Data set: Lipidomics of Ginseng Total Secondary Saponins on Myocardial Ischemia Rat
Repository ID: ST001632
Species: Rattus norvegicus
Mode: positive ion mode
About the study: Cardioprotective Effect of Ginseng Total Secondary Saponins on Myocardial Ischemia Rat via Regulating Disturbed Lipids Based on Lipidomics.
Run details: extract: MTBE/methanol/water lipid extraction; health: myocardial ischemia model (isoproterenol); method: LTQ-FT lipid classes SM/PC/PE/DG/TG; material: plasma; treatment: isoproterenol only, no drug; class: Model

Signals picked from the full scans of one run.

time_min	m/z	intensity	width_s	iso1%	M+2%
14.47	703.499	1.6e4	5	-	-
14.48	905.682	1.3e4	6	-	-
14.53	944.770	7.3e5	12	63	22
14.53	949.726	4.3e4	12	79	-
14.55	949.802	6.4e4	6	61	-
14.56	965.700	4.3e4	12	59	-
14.56	472.385	1.2e4	6	-	-
14.58	702.497	4.8e4	25	-	-
14.58	681.518	1.4e4	17	-	-
14.59	688.603	2.2e4	4	-	-
14.59	880.738	1.4e4	8	-	-
14.61	714.618	1.6e5	6	49	-
14.61	794.603	1.2e4	11	-	-
14.62	996.802	8.9e4	7	76	35
14.62	906.754	2.0e4	6	-	-
14.64	868.739	5.0e4	14	68	-
14.64	566.428	2.6e4	33	-	-
14.64	696.538	2.3e4	23	-	-
14.68	970.786	3.6e5	8	68	24
14.68	975.741	1.6e4	8	-	-
14.71	899.710	3.4e4	6	79	-
14.73	894.755	7.3e5	7	61	20
14.73	915.684	3.5e4	6	-	-
14.80	771.723	7.2e4	5	46	-
14.82	925.726	9.8e4	13	-	-
14.82	973.786	3.7e4	5	-	-
14.82	921.703	1.9e4	9	-	-
14.82	920.874	1.6e4	7	-	-
14.83	786.601	3.0e4	17	-	-
14.85	920.770	2.6e6	8	64	20
14.85	941.700	7.5e4	9	55	-
14.86	946.786	8.1e5	6	68	24
14.86	679.511	2.9e5	37	32	-
14.86	792.596	1.4e5	30	50	-
14.86	972.803	1.1e5	7	79	-
14.86	972.783	9.6e4	6	-	-
14.86	926.729	6.4e4	11	-	-
14.86	460.385	5.9e4	7	70	-
14.88	844.739	1.0e5	9	69	-
14.88	997.798	6.4e4	4	-	-
14.88	920.818	2.3e4	8	63	-
14.89	896.770	5.9e5	7	69	25
14.89	870.755	4.7e5	10	72	17
14.89	809.622	3.4e4	22	-	-
14.89	575.504	2.1e4	5	-	-
14.95	690.617	1.7e6	8	51	12
14.95	815.581	7.1e4	22	-	-
14.95	691.597	3.3e4	5	-	-
15.01	690.661	2.7e4	7	-	-
15.03	814.578	1.3e5	27	-	-
15.03	810.600	3.6e4	6	-	-
15.06	858.755	6.1e4	5	-	-
15.07	809.624	3.8e4	10	-	-
15.07	927.661	1.8e4	11	-	-
15.12	896.770	2.0e6	7	61	22
15.12	901.726	9.7e4	9	-	-
15.12	973.798	7.3e4	18	66	-
15.12	917.699	4.7e4	8	-	-
15.13	448.385	3.7e4	5	-	-
15.15	896.732	5.3e4	9	60	-
15.15	896.710	2.0e4	7	-	-
15.16	902.730	4.7e4	7	-	-
15.21	927.741	5.8e4	12	66	-
15.24	922.745	4.1e4	21	66	-
15.26	974.819	4.6e4	10	84	-
15.29	922.786	1.3e6	15	65	22
15.30	948.801	3.0e5	8	72	19
15.30	872.734	1.0e5	7	59	-
15.31	666.618	3.4e5	8	48	16
15.31	877.726	1.0e5	12	-	-
15.31	436.385	8.3e4	7	-	-
15.33	872.770	4.3e6	7	60	19
15.33	846.754	4.4e5	8	54	16
15.33	820.739	5.5e4	4	-	-
15.34	898.786	8.1e5	9	76	20
15.37	878.729	5.8e4	12	-	-
15.37	898.746	3.2e4	6	85	-
15.42	718.649	6.1e4	6	-	-
15.42	893.698	4.9e4	7	-	-
15.46	696.538	1.9e4	18	-	-
15.48	929.757	4.4e4	15	-	-
15.48	921.774	3.4e4	27	-	-
15.48	924.761	1.8e4	14	-	-
15.49	950.818	1.5e5	11	-	-
15.49	926.808	1.3e5	16	-	-
15.49	975.812	2.9e4	15	-	-
15.51	809.621	2.3e4	5	-	-
15.53	945.730	2.5e4	6	-	-
15.54	951.821	9.8e4	12	-	-
15.54	834.755	7.0e4	8	68	-
15.54	691.621	3.3e4	20	-	-
15.56	860.771	8.8e4	7	58	-
15.56	886.786	6.0e4	9	70	-
15.56	894.705	1.6e4	7	-	-
15.60	898.786	8.3e5	9	61	18
15.60	924.802	6.7e5	16	66	-
15.60	904.745	3.7e4	10	-	-
15.60	919.715	3.4e4	6	61	-
15.62	903.741	4.0e4	13	-	-
15.62	927.810	3.4e4	13	-	-
15.62	925.764	1.6e4	12	-	-
15.65	701.493	1.5e5	25	-	-
15.65	758.570	2.9e4	23	-	-
15.65	703.500	1.6e4	8	-	-
15.66	718.538	4.1e4	23	-	-
15.66	945.731	2.9e4	11	-	-
15.66	766.559	1.6e4	7	-	-
15.78	952.819	2.7e4	6	-	-
15.78	786.602	2.5e4	14	-	-
15.81	848.770	1.0e6	9	63	19
15.81	876.793	7.3e5	10	-	-
15.81	874.749	1.3e5	9	-	-
15.81	822.754	5.6e4	9	-	-
15.81	895.715	5.1e4	11	-	-
15.83	925.796	2.1e5	8	64	-
15.83	874.849	3.3e4	7	-	-
15.83	809.623	2.4e4	12	-	-
15.84	577.519	4.1e4	5	-	-
15.86	880.745	8.9e4	10	-	-
15.86	875.752	7.4e4	8	-	-
15.87	874.785	4.2e6	10	60	-
15.87	900.801	1.0e6	8	54	18
15.87	877.796	1.7e5	9	-	-
15.87	437.393	1.1e5	7	55	-
15.90	879.741	1.2e5	11	-	-
15.90	668.634	8.4e4	4	-	-
15.90	924.803	3.3e4	13	-	-
15.92	896.718	2.6e4	8	-	-
15.98	898.786	4.0e4	18	-	-
15.98	920.771	2.9e4	25	-	-
15.98	923.790	2.5e4	16	-	-
15.98	696.538	2.1e4	7	-	-
16.01	926.817	2.4e5	17	57	-
16.02	952.833	5.5e4	14	79	-
16.02	899.790	2.1e4	18	-	-
16.05	921.730	1.1e4	9	-	-
16.07	588.409	1.3e4	11	-	-
16.07	927.662	1.2e4	17	-	-
16.08	888.801	7.2e4	10	77	-
16.10	862.786	8.6e4	10	60	22
16.10	914.817	2.2e4	8	-	-
16.10	811.758	1.8e4	5	-	-
16.10	896.720	1.1e4	5	-	-
16.11	836.770	4.9e4	8	42	-
16.11	810.754	2.1e4	11	-	-
16.11	905.758	1.9e4	9	68	-
16.11	900.762	1.5e4	6	-	-
16.13	931.773	1.7e4	13	-	-
16.13	816.584	8.8e3	6	-	-
16.18	922.786	3.5e4	17	-	-
16.19	719.541	1.7e4	19	-	-
16.27	718.537	4.1e4	26	-	-
16.28	811.603	1.6e4	10	-	-
16.28	925.806	1.4e4	17	-	-
16.30	566.428	2.2e4	21	-	-
16.30	934.857	1.9e4	6	-	-
16.30	786.600	1.9e4	19	-	-
16.31	702.497	7.2e4	35	22	-
16.34	809.622	2.2e4	27	-	-
16.38	681.518	1.6e4	10	-	-
16.39	824.770	8.5e4	9	49	-
16.39	953.827	3.2e4	7	-	-
16.41	877.805	1.1e6	10	32	6
16.41	850.786	4.9e5	10	51	15
16.41	928.833	8.9e4	11	93	-
16.41	927.812	6.5e4	9	-	-
16.42	438.400	3.8e4	9	-	-
16.42	876.854	2.2e4	6	-	-
16.42	876.841	1.9e4	10	-	-
16.45	876.801	1.7e6	10	-	-
16.45	855.742	2.0e4	6	-	-
16.47	902.817	4.4e5	11	66	18
16.48	881.757	7.6e4	11	60	-
16.48	897.731	4.5e4	12	48	-
16.48	577.519	2.5e4	15	-	-
16.53	782.569	1.8e4	12	-	-
16.56	922.787	2.5e4	14	-	-
16.57	719.540	1.8e4	22	-	-
16.68	922.857	1.4e4	6	-	-
16.68	762.528	8.2e3	22	-	-
16.69	869.833	6.3e4	8	66	16
16.69	849.774	1.5e4	28	-	-
16.69	955.851	1.2e4	12	-	-
16.71	864.802	5.0e4	7	50	-
16.71	936.875	3.1e4	8	82	-
16.73	890.817	5.1e4	11	56	-
16.73	838.786	3.3e4	9	56	-
16.73	916.833	2.8e4	10	59	-
16.73	717.467	1.4e4	6	-	-
16.73	566.381	7.0e3	6	-	-
16.76	879.741	8.3e3	8	-	-
16.77	690.618	2.5e4	26	-	-
16.77	954.849	2.1e4	16	-	-
16.77	892.824	1.4e4	7	-	-
16.79	942.849	9.2e3	8	-	-
16.82	811.604	1.1e4	18	-	-
16.82	681.518	1.1e4	21	-	-
16.83	896.770	1.6e4	46	-	-
16.85	816.584	8.7e3	7	-	-
16.88	403.233	1.4e4	6	-	-
